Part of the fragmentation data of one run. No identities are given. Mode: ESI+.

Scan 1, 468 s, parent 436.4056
98.9834 100
116.9953 27
267.1697 8
233.1572 7
85.0979 6
88.0157 6
308.2084 6
180.9294 5
296.2382 5
310.3023 5
434.7949 4
308.0547 4
148.1002 4
282.2164 4
413.0393 4
434.3701 4
421.3147 4
133.1037 3

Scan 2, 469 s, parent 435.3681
98.9842 100
116.9935 10
433.3071 7
85.0994 5
154.1266 5
123.0352 4
137.1315 4
182.0842 4
224.8932 4
156.9958 4
188.0447 4
378.3041 3
433.0123 3

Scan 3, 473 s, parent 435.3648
98.9847 100
267.1715 6
116.9973 5
317.1493 4
299.0871 4
133.0886 4
208.1692 3
348.1493 3
145.0975 3
214.9906 3
237.1881 3
309.2473 3
198.1533 2
419.3650 2
422.3723 2
215.9949 2
162.1309 2
268.1802 2
269.7254 2
404.0815 2

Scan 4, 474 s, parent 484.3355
117.0936 100
188.1043 77
482.3581 48
133.0865 39
246.0513 38
174.1534 37
437.2187 37
127.1454 35
377.2059 34
267.2716 33
175.1262 32
220.2031 30
256.0364 30
481.3705 30
237.2580 29
83.0826 28
84.0427 28
85.0811 27
482.4666 27
288.2448 26
111.1190 24
481.4479 24
325.2837 23
354.1786 23
199.0892 22
457.3558 21
229.1957 20
367.2215 20

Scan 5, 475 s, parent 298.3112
298.3123 100
256.2599 33
257.2657 9
113.0608 8
98.1045 8
185.8876 7
116.1070 6
183.1415 6
284.1532 6
249.8885 5
122.9537 5
241.8594 5

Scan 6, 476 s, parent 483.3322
483.3289 100
85.1003 13
481.4701 13
466.4186 13
297.2625 12
89.0599 10
481.3846 9
127.1493 8
115.0999 8
256.2669 8
401.0935 8
125.1354 7
169.1996 7
310.2737 7
465.5009 7
480.4547 7
480.8493 7
481.2965 7
370.3199 7
218.8920 7
111.1187 6
139.1510 6
200.2133 6
115.0276 5
278.2486 5
283.2597 5
464.4510 5
175.1297 5

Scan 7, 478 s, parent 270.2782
270.2818 100
235.2025 11
156.0013 10
138.1296 9
142.9665 8
189.1623 5

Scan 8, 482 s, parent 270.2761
270.2799 100
85.1028 9
132.0886 6
252.2660 6

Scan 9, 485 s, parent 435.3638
98.9837 100
116.9957 15
433.4279 10
215.9247 6
336.2792 5
113.0603 5
197.9792 5
159.0741 4
433.3041 4
433.3760 4
216.9432 4
161.1327 4
419.2661 4
205.1265 3
283.0844 3
382.1865 3

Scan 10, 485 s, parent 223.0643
223.0660 100
200.9725 44
192.0037 36
155.9754 36
209.0091 34
81.0710 18
190.9995 18
119.9504 18
176.9808 18
207.1364 16
177.9604 15
202.9351 15
149.1361 13
137.9629 9

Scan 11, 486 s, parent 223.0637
223.0618 100
209.0100 34
200.9627 16
207.1449 14
178.1267 13
207.0320 13
169.9370 12
191.1017 12
191.0047 11
155.9721 9
201.1707 8
187.0448 8
211.0113 8
208.0345 7
205.1877 7
156.9850 7
177.9531 7
182.9629 6
193.0044 6
180.9759 6
141.9342 6

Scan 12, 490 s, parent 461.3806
311.2961 100
312.2979 23
443.3412 6
310.8981 5
461.3823 5
87.0464 5
330.1535 5
133.0902 4
169.8770 4
338.9713 4
376.2521 4
97.0658 4
252.9817 4
150.1335 4
130.0695 4
221.1131 4
225.0390 4
89.0603 3
447.2614 3
285.0021 3
167.0606 3
294.7274 3
313.2974 3
186.1293 3
214.0798 3
422.8390 3
194.0996 2
297.0883 2

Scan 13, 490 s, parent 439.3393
439.3397 100
436.3911 10
437.3934 5
437.1853 4
123.1162 2
150.1301 2
402.3005 2
257.0521 1
392.2981 1
176.1411 1
149.1285 1
203.1792 1
353.8109 1
423.3343 1
436.4483 1
259.1768 1
351.2475 1
425.3051 1
116.9971 1
145.0882 1
231.1745 1
170.1076 1
98.9813 1
436.9965 1
437.4869 1
381.1393 1

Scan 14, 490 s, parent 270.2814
270.2798 100
252.2596 6
81.0682 6
167.0822 6
91.0526 5
260.0155 4
268.2752 3
236.2051 3

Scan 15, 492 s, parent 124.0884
124.0881 100
91.6344 8

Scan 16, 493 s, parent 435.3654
98.9838 100
116.9947 4
308.2342 4
190.2173 3
228.9944 3
267.1797 3
416.3328 3
419.3600 3
100.9916 3
247.0084 3
145.0904 2
433.0914 2
198.9987 2
285.1878 2
317.3389 2
351.1714 2
164.9852 2
433.2500 2
433.4229 2

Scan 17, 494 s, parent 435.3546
98.9841 100
116.9941 15
267.1700 8
415.3643 4
433.3010 3
75.0471 3
100.9880 3
267.0913 3
392.2788 3
281.0912 3
435.3491 3
147.1157 2
180.9779 2
197.0069 2
91.0560 2
99.0800 2
193.1508 2
274.1678 2
282.2234 2
420.9498 2

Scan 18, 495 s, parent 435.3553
98.9844 100
267.1742 24
116.9949 15
229.0040 8
85.1014 6
179.9988 5
100.9885 4
85.0335 4
210.9933 3
209.1373 3
193.1233 3
249.0111 3
323.1657 3
278.1929 3
161.1285 3
229.9856 3
198.9952 3
198.0099 2

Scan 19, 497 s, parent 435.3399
98.9843 100
433.3006 6
85.1004 6
116.9922 5
415.3026 4
99.1162 4
138.0596 2
283.2242 2
331.3312 2
390.2306 2
191.1832 2
267.1707 2
285.1779 2
297.7958 2
178.1487 2
265.1050 2
428.1920 2

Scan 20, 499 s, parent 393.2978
149.0233 100
393.2953 72
167.0362 37
109.0983 8
171.0419 8
168.0398 7
325.2348 7
391.2867 6
113.1378 6
391.3481 6
280.1594 5
375.1298 5
132.0698 5
166.9942 5
195.1219 5
107.0854 4
114.1390 4
150.0216 4
321.2651 4

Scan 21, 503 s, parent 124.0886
124.0884 100
116.9689 3

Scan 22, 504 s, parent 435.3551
98.9843 100
116.9950 14
267.1812 9
433.2852 5
100.9864 3
255.2445 3
301.2213 3
231.0206 2
395.8681 2
347.0191 2

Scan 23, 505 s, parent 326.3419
326.3439 100
200.1958 7
193.1054 6
127.0753 6
279.9028 6
283.1517 6
133.0793 5
209.1919 5
207.1746 5
235.8862 4

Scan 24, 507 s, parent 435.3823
98.9841 100
116.9949 20
267.1771 10
433.2960 4
229.0051 3
357.1998 3
151.0268 2
157.1256 2
198.0085 2
99.0860 2
200.9703 2

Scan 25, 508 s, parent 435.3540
98.9843 100
116.9956 13
433.2976 5
215.9908 3
435.3566 2
247.0167 2
433.3439 2
182.9899 2

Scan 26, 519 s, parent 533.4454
339.3252 100
233.1738 53
175.1332 50
215.1440 31
282.2818 28
108.0872 21
531.2941 19
340.3227 17
531.3831 17
291.2151 17
117.0909 16
173.1226 16
87.0445 15
289.1986 14
355.0693 12
147.1137 11
478.2332 11
232.1328 11
118.0948 11
119.1022 11
531.5204 11
85.8780 10
244.1650 10
531.5713 10
99.0800 10
332.2137 10
81.0311 9
176.1426 9

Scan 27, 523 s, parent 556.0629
117.0930 100
175.1336 74
186.1256 32
265.2577 28
81.0323 25
233.1779 22
554.4324 19
108.0931 18
371.2420 17
244.1706 15
137.1309 14
545.3740 14
393.2141 13
553.3112 13
554.3843 12
518.5146 11
121.1024 10
360.2443 10
554.5172 10
286.2104 10
146.1142 10
204.1547 10
195.1489 9
221.1349 9
247.2331 9
254.0019 9
329.1936 9
88.0387 8

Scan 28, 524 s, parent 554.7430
117.0907 100
233.1731 36
186.1228 33
175.1355 29
115.0763 26
282.2785 23
244.1659 22
143.1057 18
296.3067 17
113.1361 16
247.2419 15
329.1955 14
249.9433 14
265.2503 14
296.2588 13
291.2148 12
389.2528 12
315.2477 12
435.0361 12
551.2988 11
177.1652 11
125.0904 11
552.4981 11
109.0977 10
124.0861 10
541.4066 10
253.1721 10
257.1892 10

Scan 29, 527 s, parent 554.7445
117.0923 100
175.1316 49
215.1424 46
233.1773 43
108.0869 36
124.0867 25
186.1213 17
265.2504 17
115.0752 15
118.0956 14
271.2633 14
213.1656 13
255.1562 13
505.3351 13
135.1030 12
81.0314 12
313.1933 12
177.1698 11
447.2968 11
181.1572 10
137.1326 10
456.1130 9
293.1959 9
137.1086 9
536.4907 9
373.2465 9
187.1298 8
349.2635 8

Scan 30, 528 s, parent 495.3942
98.9834 100
435.3614 33
267.1660 30
457.3379 27
436.3573 15
116.9965 13
478.4491 9
80.9728 9
98.9069 8
229.0540 8
356.3408 7
100.9880 6
327.2069 6
469.8326 6
268.1805 6
493.5527 6
356.2714 6
149.0938 5
251.1848 5
492.4619 5
100.0883 5
448.3148 5
456.4305 5
493.4507 5
266.7287 4
492.5241 4
493.2277 4
285.1872 4

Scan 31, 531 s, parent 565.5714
310.3108 100
282.2809 91
565.5646 86
327.3376 33
283.2840 31
563.3718 28
281.2954 27
311.3114 25
300.3081 21
244.1737 17
309.3218 17
264.2707 14
273.2029 12
299.3095 11
327.2967 10
562.3214 10
128.0743 10
284.2844 10
328.3400 9
562.5198 9
233.1728 9
175.1290 8
186.1241 8
563.5009 8
215.1420 8
97.0659 8
371.7440 8
400.2540 8

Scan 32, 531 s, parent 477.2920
98.9844 100
435.3633 12
267.1713 12
436.3605 6
253.0437 4
116.9945 4
437.3657 4
309.0965 3
421.2314 3
269.1790 3
327.1180 2
475.3959 2
253.1525 2
365.1814 2

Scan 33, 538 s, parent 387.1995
341.1915 100
385.3427 36
273.3042 34
385.2422 33
133.0301 31
271.2416 28
339.3516 28
283.0301 25
322.3117 25
284.1595 24
226.8994 22
339.3283 22
236.0664 21
186.9853 20
385.1897 18
299.0276 15
340.3495 14

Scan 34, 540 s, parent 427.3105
427.3055 100
425.3616 14
257.1898 10
203.1086 8
333.1537 7
83.0853 7
408.3853 7
411.7010 7
313.1848 6
424.4172 6
197.9967 6
263.1382 6
310.1682 5
425.2899 5

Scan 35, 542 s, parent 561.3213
282.2806 100
310.3107 87
299.3078 13
327.3368 12
281.2960 12
309.3280 11
559.3798 7
561.3240 7
311.3141 5
283.2856 4
117.0925 3
124.0937 2

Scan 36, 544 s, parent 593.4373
117.0912 100
310.3101 78
311.3248 24
115.0762 21
175.1297 18
283.2657 18
234.1763 17
239.2409 16
266.2813 16
221.1619 15
371.2378 15
309.3184 14
264.2690 14
590.0643 14
575.5641 14
299.0655 13
311.3007 12
561.3557 12
244.1650 12
590.3978 12
233.1699 12
569.2568 12
327.3318 11
340.2790 11
576.5124 11
119.0826 11
215.1444 10
101.0581 10

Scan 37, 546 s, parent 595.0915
117.0923 100
215.1443 78
175.1337 77
186.1260 66
310.3123 57
233.1752 50
244.1660 30
291.2162 25
87.0443 24
283.2621 20
264.2743 18
203.1303 17
81.0311 17
146.1125 17
166.1264 16
327.3365 16
204.1556 15
389.2543 14
349.2615 13
309.3316 13
592.5603 12
311.3223 12
355.0641 12
593.4994 11
415.3767 10
118.0997 10
164.1460 10
214.9831 10

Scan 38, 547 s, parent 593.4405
117.0913 100
175.1339 62
81.0317 33
233.1748 30
215.1460 27
186.1251 20
327.3361 19
264.2685 17
244.1666 16
291.2198 14
292.3028 14
576.5820 13
98.9812 10
283.2647 10
115.0742 9
118.0940 9
310.3135 9
157.1246 9
590.4860 8
590.7339 8
285.0036 7
349.2592 7
141.1652 7
146.1118 7
86.0578 7
108.0846 7
221.8295 7
389.2474 7

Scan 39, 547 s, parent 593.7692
117.0910 100
175.1323 51
186.1260 35
310.3131 25
576.5679 24
99.0804 20
233.1762 17
215.1514 16
101.0948 14
349.2528 12
291.2159 11
311.2919 11
81.0300 10
313.2032 10
118.0936 10
251.1873 10
264.2702 10
204.1527 9
244.1732 9
355.0717 9
591.5435 9
87.0458 8
320.2350 7
157.1069 7
577.5747 7
261.1692 7
259.8484 6
573.5436 6

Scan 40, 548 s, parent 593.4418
117.0899 100
175.1357 76
186.1235 71
215.1464 69
233.1741 66
81.0313 44
576.5724 34
310.3109 31
273.1873 25
291.2127 24
146.1143 23
264.2721 23
87.0454 20
204.1523 18
591.3624 18
157.1067 17
302.1989 17
577.5756 16
302.7201 14
115.0758 13
221.1483 12
292.2956 12
487.3236 12
175.0905 11
108.0830 11
541.3981 11
311.3086 10
329.2072 10

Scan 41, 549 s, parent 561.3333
310.3106 100
282.2815 60
559.3873 39
309.3287 17
124.0876 16
327.3410 16
559.5515 8
281.2932 6
283.2878 6
515.3298 5
311.3222 4
299.3092 4
473.2519 3
165.1734 3
308.2739 3
123.0830 3
131.0697 3
181.1036 3
265.2726 3
299.1465 3
373.0424 2
171.1416 2
469.3221 2
109.1037 2
261.9678 2
273.1345 2
368.3451 2
559.2828 2

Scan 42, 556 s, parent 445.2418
445.2409 100
443.3368 53
205.2085 14
443.2912 13
151.1505 9
442.4431 9
225.0375 8
307.2309 7
306.2334 7
241.1920 7
173.1266 7
153.0933 6
301.1970 6
159.1184 6
307.0768 6
268.2221 6
400.2439 6
187.1450 5
201.1663 5
171.1258 5
278.1333 4

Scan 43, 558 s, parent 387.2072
385.2580 100
385.3132 47
341.1891 37
247.1806 36
223.0064 28
385.3471 27
109.0909 26
163.9614 21
188.0300 20
81.0746 20
367.3414 20
225.0998 16
111.0663 15
169.0777 14

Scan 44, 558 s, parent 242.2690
85.1014 100
112.1132 17
205.1974 13
224.1637 13

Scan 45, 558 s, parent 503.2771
503.2798 100
501.3392 19
458.2913 18
162.9361 15
457.2977 13
457.2574 9
501.4247 9
202.9778 8
149.1365 8
210.0618 8
501.5536 8
341.1937 7
403.3326 7
175.1295 7
481.8081 7
197.0639 6
414.3092 6
444.2788 6
500.3606 6
91.0582 6
355.2936 6
431.3774 5
486.4100 5

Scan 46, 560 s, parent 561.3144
559.3795 100
282.2789 74
310.3134 42
559.5140 21
309.3319 19
124.0876 18
207.1385 12
299.3073 11
84.0460 10
515.3159 9
559.3056 9
281.2948 7
278.1844 7
296.3424 7
139.0668 6
146.1108 6
323.2159 6
418.3929 6
176.1366 6
199.9181 6
285.2755 6
520.2868 6
559.6113 6
87.0458 5
207.2110 5
518.5126 5
559.4394 5
309.2649 5

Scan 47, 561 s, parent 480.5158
480.5182 100
478.4504 33
98.9828 22
163.1196 14
465.3734 13
478.3504 11
118.0935 10
87.0425 9
243.2436 9
97.0662 8
355.2430 8
381.2845 7
134.0968 7
143.1241 7
153.1310 7
419.2345 6
440.8337 6
189.1490 6
361.2113 6
224.1431 6
478.2369 6
226.2128 5
478.5359 5
194.1104 5
269.2676 5
266.2580 5
436.3678 5
437.3645 5

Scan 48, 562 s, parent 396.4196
396.4239 100
257.0970 10
394.2155 9
199.0740 7
344.1974 6
341.1398 5
189.1933 5
283.1702 5
228.2321 5
353.2357 4
293.1369 4
243.1273 4
319.2690 3
394.3353 3
394.3992 3
116.1047 3
317.2131 3
366.2249 3
377.1705 3
203.1257 3
223.1316 3
79.0207 3
245.8954 3

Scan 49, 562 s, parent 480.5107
480.5168 100
98.9843 57
478.4440 17
116.9951 15
87.0458 14
437.3636 11
267.1658 10
175.0704 7
429.3326 7
282.2220 6
478.1998 6
253.0356 6
311.2993 6
325.0857 6
196.9953 6
225.2344 6
257.2744 5
311.1457 5
461.3201 5
155.9761 5
173.1555 5
268.1763 5
467.3391 5
477.4459 5
177.1666 5
333.1481 5
123.0801 4
147.1187 4

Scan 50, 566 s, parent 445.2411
445.2377 100
443.3335 60
443.2965 23
399.2380 19
316.8442 11
443.6962 11
406.3561 10
429.0822 8
165.0924 7
321.3050 7
178.1341 7
271.2320 6
84.0450 6
442.9712 6
280.2120 6
295.1913 6
326.1889 5
333.1326 5
399.2893 5
429.2101 5
166.0421 5
398.6758 5
108.0768 4
325.1242 4

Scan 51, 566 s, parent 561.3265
561.3271 100
559.3774 86
310.3142 58
282.2802 52
559.5172 23
124.0877 15
515.3313 12
189.1302 12
544.5070 10
281.2810 10
283.2681 10
184.0705 9
145.0999 8
513.3452 8
147.0954 8
124.0460 8
128.0807 8
137.1513 7
261.0628 7
299.3112 7
264.2672 7
282.2200 7
311.3086 7
125.0893 7
341.2598 6
398.7429 6
227.0029 6
514.4890 6

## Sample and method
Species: Homo sapiens
Acquired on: maXis
Study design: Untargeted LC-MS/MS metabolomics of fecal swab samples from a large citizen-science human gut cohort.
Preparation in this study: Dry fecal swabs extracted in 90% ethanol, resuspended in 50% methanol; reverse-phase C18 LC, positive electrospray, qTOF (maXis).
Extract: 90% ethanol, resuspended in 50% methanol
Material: feces
Clinical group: unhealthy (not otherwise specified)
Dataset: AmericanGut3K dataset
